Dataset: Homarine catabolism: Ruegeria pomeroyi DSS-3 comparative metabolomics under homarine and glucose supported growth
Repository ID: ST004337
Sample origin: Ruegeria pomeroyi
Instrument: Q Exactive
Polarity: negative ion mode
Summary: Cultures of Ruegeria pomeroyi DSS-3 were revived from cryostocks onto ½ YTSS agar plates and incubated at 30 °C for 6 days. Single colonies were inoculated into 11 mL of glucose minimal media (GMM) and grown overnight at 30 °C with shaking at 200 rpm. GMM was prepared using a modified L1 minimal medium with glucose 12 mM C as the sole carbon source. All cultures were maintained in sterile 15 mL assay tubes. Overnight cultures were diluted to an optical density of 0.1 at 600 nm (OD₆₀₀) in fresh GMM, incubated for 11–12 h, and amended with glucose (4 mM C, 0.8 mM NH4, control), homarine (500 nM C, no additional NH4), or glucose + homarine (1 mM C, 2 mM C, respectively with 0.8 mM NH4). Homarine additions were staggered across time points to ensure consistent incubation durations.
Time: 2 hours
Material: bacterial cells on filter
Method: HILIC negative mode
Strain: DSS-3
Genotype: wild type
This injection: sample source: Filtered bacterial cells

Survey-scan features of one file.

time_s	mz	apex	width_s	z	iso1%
122	373.0807	7.4e4	13	-	-
122	164.0344	6.1e4	10	-	-
122	235.9533	5.1e4	10	-	-
122	232.9243	4.9e4	22	-	-
122	125.0758	3.9e4	7	-	-
122	185.1178	3.2e4	8	-	-
123	131.0703	1.4e5	6	-	-
123	146.0238	6.3e4	13	-	-
123	213.0434	5.6e4	7	-	-
123	100.0028	3.5e4	18	-	-
124	150.0489	8.1e4	8	-	-
124	67.0289	5.1e4	7	-	-
124	126.0298	3.6e4	24	-	-
124	225.0889	3.5e4	8	-	-
124	139.0503	3.4e4	11	-	-
124	183.0666	3.4e4	8	-	-
125	157.0111	4.0e4	20	-	-
125	363.1296	8.3e4	9	-	-
125	139.0027	5.7e4	4	-	-
125	195.0816	4.8e4	5	-	-
125	61.0257	4.4e4	12	-	-
125	339.1998	3.4e4	9	-	-
127	135.0441	1.4e5	6	-	-
127	245.1029	3.4e4	7	-	-
127	214.0813	1.4e5	13	-	-
127	297.0284	3.7e4	5	-	-
128	193.1075	6.5e4	7	-	-
128	351.1297	6.3e4	7	-	-
129	151.0915	1.7e5	8	-	-
129	173.1176	7.6e4	6	-	-
129	162.9592	4.5e4	6	-	-
130	61.0023	1.0e5	9	-	-
130	339.0783	6.9e4	6	-	-
130	226.9299	4.7e4	22	-	-
130	162.0777	4.3e4	37	-	-
131	185.0815	1.0e5	8	-	-
131	115.0389	8.9e4	9	-	-
131	241.0726	8.4e4	7	-	-
131	164.8991	7.0e4	13	-	-
131	148.9999	5.5e4	4	-	-
131	135.9699	4.0e4	26	-	-
132	137.0755	1.4e5	3	-	-
132	162.9020	9.6e4	13	-	-
132	166.0804	9.5e4	6	-	-
132	139.0915	6.9e4	5	-	-
132	227.0562	5.6e4	14	-	-
132	121.0396	5.4e4	28	-	-
132	74.9896	5.1e4	8	-	-
132	135.0553	3.8e4	9	-	-
132	203.0927	3.5e4	9	-	-
132	107.0370	3.3e4	15	-	-
133	136.0695	2.1e5	5	-	-
133	66.0085	1.5e5	5	-	-
133	159.0667	1.3e5	9	-	-
133	107.0238	1.0e5	8	-	-
133	203.0558	1.0e5	6	-	-
133	143.0703	8.2e4	14	-	-
133	67.0289	8.1e4	13	-	-
133	207.1022	7.2e4	5	-	-
133	225.1604	6.2e4	6	-	-
133	199.0608	6.0e4	6	-	-
133	145.0860	5.7e4	4	-	-
133	123.0665	5.3e4	6	-	-
133	84.0191	5.1e4	5	-	-
133	309.1011	4.5e4	4	-	-
133	160.0507	4.2e4	5	-	-
133	161.0824	4.2e4	18	-	-
133	155.0705	3.8e4	9	-	-
133	160.0620	3.7e4	11	-	-
133	190.0729	3.5e4	14	-	-
133	337.3307	3.5e4	19	-	-
134	265.1291	1.9e5	4	-	-
134	215.0995	1.9e5	5	-	-
134	870.3174	1.1e5	7	-	-
134	143.0340	9.2e4	3	-	-
134	159.1018	8.5e4	5	-	-
134	259.0823	6.2e4	6	-	-
134	173.0455	5.3e4	28	-	-
134	123.9009	5.0e4	27	-	-
134	117.0545	4.8e4	15	-	-
134	138.0298	3.9e4	10	-	-
135	145.0510	3.2e5	10	-	-
135	148.0506	2.2e5	6	-	-
135	136.0506	2.0e5	10	-	-
135	171.0664	1.7e5	10	-	-
135	133.0509	1.5e5	15	-	-
135	157.0510	1.4e5	9	-	-
135	147.0666	1.4e5	9	-	-
135	186.0778	1.3e5	9	-	-
135	431.2072	8.1e4	6	-	-
135	189.0772	7.5e4	9	-	-
135	136.9903	7.4e4	5	-	-
135	129.0546	6.8e4	8	-	-
135	201.0766	6.7e4	11	-	-
135	200.0937	6.0e4	6	-	-
135	164.0457	5.4e4	8	-	-
135	216.0885	5.2e4	8	-	-
135	123.0189	4.7e4	23	-	-
135	133.0590	4.6e4	21	-	-
135	158.0464	4.6e4	5	-	-
135	89.0133	4.5e4	5	-	-
135	165.0772	4.1e4	11	-	-
135	108.0385	3.8e4	10	-	-
135	133.0397	3.4e4	22	-	-
135	146.0350	3.3e4	12	-	-
135	164.0821	3.3e4	12	-	-
136	100.9449	2.2e5	113	-	-
136	131.0353	1.6e5	7	-	-
136	116.0242	4.8e4	26	-	-
136	72.9919	3.9e4	6	-	-
136	126.9040	3.4e4	18	-	-
137	85.0282	1.8e5	148	-	-
137	168.0493	7.5e4	45	-	-
138	170.0816	5.9e4	9	-	-
139	61.0264	4.8e4	15	-	-
139	118.0036	3.4e4	20	-	-
139	157.0112	3.4e4	8	-	-
140	108.9951	4.2e4	28	-	-
141	233.0663	3.0e5	11	-	-
141	87.0439	2.4e5	17	-	-
141	102.0548	1.3e5	134	-	-
141	88.9868	4.8e4	20	-	-
141	94.0286	4.1e4	13	-	-
141	129.0295	3.4e4	13	-	-
142	169.0974	8.2e4	40	-	-
142	206.0464	5.0e4	35	-	-
142	110.0429	4.1e4	19	-	-
145	215.0558	5.3e4	13	-	-
145	100.0028	4.0e4	5	-	-
145	122.9664	5.5e4	67	-	-
145	134.0462	4.2e4	26	-	-
146	123.9009	4.6e4	28	-	-
147	146.0349	4.5e4	11	-	-
147	228.0696	4.0e4	36	-	-
147	154.9977	3.3e4	14	-	-
148	101.0232	4.3e4	50	-	-
148	135.0554	3.8e4	14	-	-
150	101.0344	3.5e4	13	-	-
151	152.9854	6.6e4	19	-	-
152	61.1154	1.7e5	31	-	-
152	172.0620	6.7e4	41	-	-
152	85.9983	4.0e4	21	-	-
153	226.9229	4.6e4	7	-	-
153	162.9592	4.2e4	30	-	-
153	61.0266	3.3e4	10	-	-
154	96.9589	2.8e5	21	-	-
155	214.0812	1.1e5	19	-	-
155	61.0144	7.7e4	31	-	-
155	474.2853	4.2e4	17	-	-
156	140.0094	7.1e4	26	-	-
157	313.9309	4.7e4	22	-	-
157	188.9388	4.1e4	36	-	-
157	157.0112	3.8e4	10	-	-
158	126.9860	4.2e4	15	-	-
158	80.9156	4.1e4	58	-	-
159	135.9700	3.7e4	20	-	-
162	127.0026	4.8e4	16	-	-
164	80.0106	6.3e4	61	-	-
165	61.0165	7.8e4	19	-	-
165	258.9210	4.4e4	20	-	-
166	225.0892	4.4e4	9	-	-
166	116.0342	4.1e4	12	-	-
166	206.1624	3.3e4	33	-	-
167	145.0510	3.5e5	9	-	-
167	136.0506	3.1e5	6	-	-
167	148.0506	2.8e5	5	-	-
167	107.0432	2.7e5	7	-	-
167	65.9973	2.7e5	5	-	-
167	133.0509	2.4e5	8	-	-
167	123.0552	2.3e5	7	-	-
167	66.0085	2.2e5	7	-	-
167	147.0666	2.0e5	7	-	-
167	122.0348	2.0e5	4	-	-
167	130.0400	2.0e5	9	-	-
167	131.0352	1.9e5	8	-	-
167	107.0239	1.9e5	7	-	-
167	138.0662	1.7e5	5	-	-
167	186.0778	1.5e5	10	-	-
167	69.0082	1.4e5	6	-	-
167	108.0191	1.4e5	6	-	-
167	175.0617	1.4e5	6	-	-
167	162.0665	1.3e5	5	-	-
167	135.0665	1.2e5	6	-	-
167	149.0458	1.2e5	7	-	-
167	177.0773	1.2e5	6	-	-
167	108.0555	1.1e5	9	-	-
167	76.9868	9.8e4	5	-	-
167	173.0458	8.7e4	6	-	-
167	161.0459	7.9e4	5	-	-
167	162.0776	7.7e4	6	-	-
167	116.0243	7.3e4	7	-	-
167	202.0727	7.2e4	6	-	-
167	164.0456	7.1e4	5	-	-
167	123.0189	7.0e4	7	-	-
167	133.0396	6.8e4	7	-	-
167	135.0553	6.6e4	9	-	-
167	190.0727	6.5e4	5	-	-
167	98.0348	6.3e4	9	-	-
167	146.0350	6.3e4	12	-	-
167	135.0302	6.1e4	4	-	-
167	152.0456	6.0e4	9	-	-
167	185.0822	5.6e4	7	-	-
167	160.0619	5.6e4	6	-	-
167	174.0776	5.2e4	11	-	-
167	94.0286	5.1e4	13	-	-
167	139.0502	4.8e4	7	-	-
167	200.0936	4.8e4	13	-	-
167	165.0772	4.8e4	10	-	-
167	138.0299	4.4e4	19	-	-
167	84.0272	4.3e4	8	-	-
167	72.9918	3.9e4	9	-	-
167	149.0823	3.6e4	8	-	-
167	110.0429	3.5e4	15	-	-
168	119.0603	6.0e4	7	-	-
169	157.0510	1.6e5	6	-	-
169	159.0667	1.6e5	7	-	-
169	171.0667	1.6e5	9	-	-
169	198.0779	7.5e4	8	-	-
169	90.0085	7.3e4	12	-	-
169	146.0238	4.3e4	11	-	-
169	133.0590	4.1e4	9	-	-
169	157.0862	3.5e4	33	-	-
171	61.0055	3.3e4	11	-	-
172	250.1447	3.9e4	28	-	-
172	285.2707	3.3e4	10	-	-
174	108.9951	4.1e4	38	-	-
174	85.9984	4.0e4	18	-	-
175	115.0025	4.7e4	111	-	-
176	313.9308	5.7e4	24	-	-
176	226.9140	4.7e4	33	-	-
176	155.9460	3.7e4	21	-	-
177	146.0238	4.0e4	4	-	-
177	135.0553	3.3e4	9	-	-
178	61.0368	3.9e4	6	-	-
180	138.0298	4.4e4	5	-	-
180	132.0192	3.8e4	14	-	-
181	140.9849	3.2e4	7	-	-
183	61.0262	3.9e4	5	-	-
184	61.0037	6.0e4	11	-	-
184	474.2860	4.4e4	26	-	-
184	257.0780	4.3e4	27	-	-
184	89.0133	4.1e4	8	-	-
184	188.9388	4.0e4	12	-	-
184	116.0242	3.5e4	10	-	-
184	174.0775	3.5e4	9	-	-
185	135.9699	3.6e4	15	-	-
185	339.1997	3.4e4	40	-	-
186	130.0568	3.6e4	10	-	-
187	128.0534	7.2e4	18	-	-
187	208.9342	3.8e4	15	-	-
187	162.9591	3.5e4	18	-	-
189	165.0190	3.5e4	16	-	-
190	171.0667	3.5e5	4	-	-
190	108.0191	3.5e5	5	-	-
190	177.0774	3.5e5	4	-	-
190	130.0400	3.3e5	4	-	-
190	108.0555	3.2e5	4	-	-
190	162.0664	3.1e5	5	-	-
190	138.0662	3.1e5	4	-	-
190	97.0395	3.0e5	4	-	-
190	111.0552	2.8e5	4	-	-
190	125.0345	2.8e5	5	-	-
190	134.0713	2.8e5	5	-	-
190	111.0188	2.7e5	4	-	-
190	69.0082	2.7e5	5	-	-
190	202.0728	2.7e5	8	-	-
190	152.0456	2.7e5	7	-	-
190	186.0778	2.6e5	4	-	-
190	99.0187	2.4e5	9	-	-
190	98.0235	2.4e5	7	-	-
190	160.0619	2.4e5	7	-	-
190	121.0396	2.3e5	6	-	-
190	173.0824	2.2e5	4	-	-
190	189.0775	2.2e5	5	-	-
190	187.0618	2.1e5	7	-	-
190	67.0289	2.1e5	8	-	-
190	137.0346	2.0e5	4	-	-
190	90.0085	1.9e5	5	-	-
190	200.0935	1.8e5	5	-	-
190	146.0350	1.8e5	6	-	-
190	144.0557	1.8e5	4	-	-
190	162.0777	1.8e5	3	-	-
190	133.0397	1.8e5	7	-	-
190	113.0344	1.7e5	4	-	-
190	119.0239	1.7e5	7	-	-
190	84.0191	1.6e5	5	-	-
190	198.0780	1.6e5	6	-	-
190	146.0714	1.6e5	4	-	-
190	96.0555	1.6e5	5	-	-
190	93.0082	1.5e5	5	-	-
190	173.0458	1.5e5	6	-	-
190	114.0185	1.5e5	9	-	-
190	135.0554	1.4e5	7	-	-
190	184.0620	1.4e5	8	-	-
190	138.0299	1.4e5	7	-	-
190	165.0773	1.3e5	6	-	-
190	161.0825	1.3e5	4	-	-
190	116.0242	1.2e5	3	-	-
190	94.0286	1.2e5	7	-	-
190	123.0665	1.1e5	4	-	-
190	112.0140	9.9e4	8	-	-
190	225.0890	9.3e4	8	-	-
190	72.9919	8.5e4	4	-	-
190	87.0188	8.2e4	11	-	-
190	61.0161	8.0e4	12	-	-
190	185.0823	7.7e4	9	-	-
190	85.0395	7.5e4	52	-	-
190	118.0035	5.8e4	13	-	-
190	71.0126	5.5e4	15	-	-
190	100.0028	5.1e4	19	-	-
191	61.0149	6.7e4	15	-	-
191	78.9177	4.3e4	40	-	-
191	292.8918	3.3e4	8	-	-
192	272.8832	5.6e4	46	-	-
193	85.9984	5.0e4	34	-	-
194	194.0755	4.7e4	24	-	-
194	206.1626	3.9e4	16	-	-
195	265.1573	4.9e4	38	-	-
195	123.9009	4.4e4	23	-	-
196	61.0263	5.4e4	44	-	-
196	313.9311	4.7e4	7	-	-
197	195.9053	6.5e4	85	-	-
200	82.0479	9.2e4	150	-	-
200	61.0040	5.8e4	10	-	-
200	258.9210	5.4e4	21	-	-
201	234.0696	3.3e4	11	-	-
202	61.0168	7.9e4	10	-	-
202	183.0667	4.0e4	5	-	-
203	210.0781	5.8e4	9	-	-
203	160.0507	4.7e4	7	-	-
203	139.0504	4.2e4	10	-	-
203	108.0385	3.6e4	9	-	-
203	155.9459	3.5e4	17	-	-
203	120.0556	2.6e5	19	-	-
203	107.0432	2.2e5	14	-	-
203	76.9868	1.7e5	3	-	-
203	147.0667	1.6e5	18	-	-
203	119.0603	6.6e4	33	-	-
203	184.0620	4.1e4	12	-	-
204	93.0333	1.8e5	45	-	-
204	136.9904	6.4e4	20	-	-
204	71.0126	4.8e4	10	-	-
204	215.0558	4.6e4	24	-	-
204	107.0370	4.1e4	14	-	-
205	121.0508	3.4e5	9	-	-
205	473.2823	1.3e5	124	1	33
205	84.0191	1.3e5	6	-	-
205	133.0396	7.3e4	9	-	-
205	160.0621	5.8e4	6	-	-
205	150.0299	5.7e4	10	-	-
205	135.9700	5.1e4	12	-	-
205	157.0112	4.8e4	25	-	-
205	138.0299	4.3e4	21	-	-
205	87.0188	4.2e4	12	-	-
205	84.0272	3.4e4	9	-	-
206	210.0589	1.3e5	24	-	-
206	194.9392	1.2e5	125	-	-
206	101.0232	5.2e4	31	-	-
206	171.1018	4.4e4	10	-	-
207	235.1211	1.7e5	157	-	-
207	76.0109	5.8e4	112	-	-
208	77.9684	8.7e4	61	-	-
210	248.0797	5.4e4	17	-	-
210	148.1123	4.6e4	13	-	-
211	61.0168	1.2e5	5	-	-
211	76.9868	7.4e4	14	-	-
211	185.0823	4.1e4	20	-	-
211	72.9918	3.6e4	12	-	-
212	164.0344	4.1e4	13	-	-
213	194.9053	3.0e5	80	-	-
213	169.0690	1.4e5	19	-	-
214	128.0091	6.6e4	82	-	-
214	228.0695	4.6e4	9	-	-
214	140.0455	4.3e4	10	-	-
215	206.0465	4.3e4	17	-	-
216	61.0006	2.6e5	52	-	-
216	61.0041	5.7e4	7	-	-
218	84.0191	5.3e4	5	-	-
219	110.9745	3.5e5	14	-	-
219	61.0161	1.1e5	7	-	-
219	103.0388	6.2e4	34	-	-
219	357.0615	5.1e4	17	-	-
219	122.0236	5.0e4	23	-	-
219	84.0272	4.7e4	8	-	-
219	158.0715	3.4e4	7	-	-
219	174.9539	8.9e4	59	-	-
219	160.9716	8.0e4	14	-	-
220	171.0667	1.6e5	7	-	-
220	159.0667	1.4e5	10	-	-
220	80.9156	4.2e4	37	-	-
220	339.1994	3.6e4	6	-	-
221	168.0658	1.3e5	16	-	-
221	168.9985	9.3e4	23	-	-
221	133.0589	5.3e4	9	-	-
222	61.0167	9.8e4	9	-	-
222	87.0187	4.2e4	17	-	-
223	188.0022	4.0e4	6	-	-
225	248.0796	3.9e4	15	-	-
226	84.9499	2.5e5	12	-	-
227	226.8996	4.7e4	32	-	-
